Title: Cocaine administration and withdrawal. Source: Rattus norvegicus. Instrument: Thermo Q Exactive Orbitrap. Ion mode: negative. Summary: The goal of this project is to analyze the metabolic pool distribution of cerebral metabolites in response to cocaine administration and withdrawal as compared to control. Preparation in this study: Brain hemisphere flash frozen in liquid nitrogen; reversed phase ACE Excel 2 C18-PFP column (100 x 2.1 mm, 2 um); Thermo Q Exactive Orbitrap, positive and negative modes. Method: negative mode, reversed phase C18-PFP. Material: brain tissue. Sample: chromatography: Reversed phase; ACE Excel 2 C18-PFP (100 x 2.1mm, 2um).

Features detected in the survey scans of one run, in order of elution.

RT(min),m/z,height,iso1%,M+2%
6.06,772.5,8.1e3,-,-
6.06,615.2,7.6e3,-,-
6.07,824.1,2.1e4,-,-
6.07,670.4,1.5e4,-,-
6.07,672.2,1.4e4,62,-
6.07,906.3,1.4e4,-,-
6.07,942.1,1.2e4,-,-
6.07,680.4,1.1e4,-,-
6.07,711.6,1.0e4,-,-
6.07,892.8,9.4e3,-,-
6.07,828.5,9.3e3,-,-
6.07,312.4,8.8e3,-,-
6.07,557.9,8.3e3,-,-
6.07,631.8,8.3e3,-,-
6.07,694.8,6.7e3,-,-
6.07,809.7,1.7e4,-,-
6.07,728.0,1.6e4,-,-
6.07,802.3,1.5e4,-,-
6.07,920.3,1.2e4,-,-
6.07,853.3,9.7e3,-,-
6.07,992.9,9.7e3,-,-
6.07,970.9,7.8e3,-,-
6.07,987.6,7.6e3,-,-
6.07,901.7,7.5e3,-,-
6.07,527.4,7.2e3,-,-
6.07,910.1,6.8e3,-,-
6.07,434.7,5.9e3,-,-
6.08,533.5,1.4e4,52,-
6.08,795.4,1.1e4,-,-
6.08,894.2,1.0e4,-,-
6.08,397.3,1.0e4,-,-
6.08,627.3,8.9e3,-,-
6.08,356.2,8.3e3,-,-
6.08,745.5,7.6e3,-,-
6.08,984.5,6.5e3,-,-
6.09,792.4,2.4e4,-,-
6.09,799.5,2.4e4,-,-
6.09,778.4,2.0e4,54,-
6.09,904.9,1.9e4,-,-
6.09,267.3,1.7e4,31,-
6.09,860.0,1.6e4,-,-
6.09,846.4,1.5e4,-,-
6.09,355.2,1.3e4,-,-
6.09,918.4,1.3e4,85,-
6.09,815.1,1.3e4,71,-
6.09,897.6,1.1e4,-,-
6.09,765.5,1.1e4,65,-
6.09,931.1,1.1e4,-,-
6.09,733.4,7.7e3,74,-
6.09,407.3,7.6e3,-,-
6.09,969.0,7.2e3,-,-
6.09,964.2,6.1e3,-,-
6.10,538.6,2.9e4,17,-
6.10,805.5,2.4e4,-,-
6.10,905.4,2.3e4,-,-
6.10,774.6,1.9e4,60,-
6.10,809.3,1.8e4,-,-
6.10,761.6,1.7e4,-,-
6.10,404.4,1.6e4,-,-
6.10,650.9,1.5e4,-,-
6.10,373.3,1.2e4,-,-
6.10,828.1,1.2e4,-,-
6.10,880.4,8.3e3,-,-
6.10,907.6,7.7e3,-,-
6.10,946.0,7.5e3,-,-
6.10,671.3,2.9e4,-,-
6.10,637.1,2.3e4,-,-
6.10,978.5,2.0e4,-,-
6.10,688.6,1.8e4,-,-
6.10,638.1,1.7e4,-,-
6.10,814.2,1.5e4,-,-
6.10,728.5,1.5e4,-,-
6.10,953.1,1.4e4,79,-
6.10,915.2,1.1e4,-,-
6.10,629.4,9.9e3,-,-
6.10,969.7,9.4e3,-,-
6.10,327.2,9.4e3,-,-
6.10,772.3,8.7e3,-,-
6.10,594.9,8.5e3,-,-
6.10,448.5,7.7e3,-,-
6.11,714.5,3.3e4,-,-
6.11,838.3,1.5e4,-,-
6.11,776.5,1.1e4,-,-
6.11,988.9,9.3e3,-,-
6.11,563.7,8.7e3,-,-
6.11,929.1,8.7e3,-,-
6.11,829.5,8.7e3,-,-
6.11,893.4,8.6e3,-,-
6.11,592.7,7.2e3,-,-
6.11,722.6,7.0e3,-,-
6.11,840.2,6.8e3,-,-
6.12,403.5,3.3e4,-,-
6.12,657.9,2.3e4,-,-
6.12,883.4,2.2e4,-,-
6.12,979.1,1.8e4,-,-
6.12,859.1,1.6e4,-,-
6.12,184.1,1.4e4,-,-
6.12,882.4,1.4e4,-,-
6.12,825.1,1.4e4,-,-
6.12,835.6,1.3e4,-,-
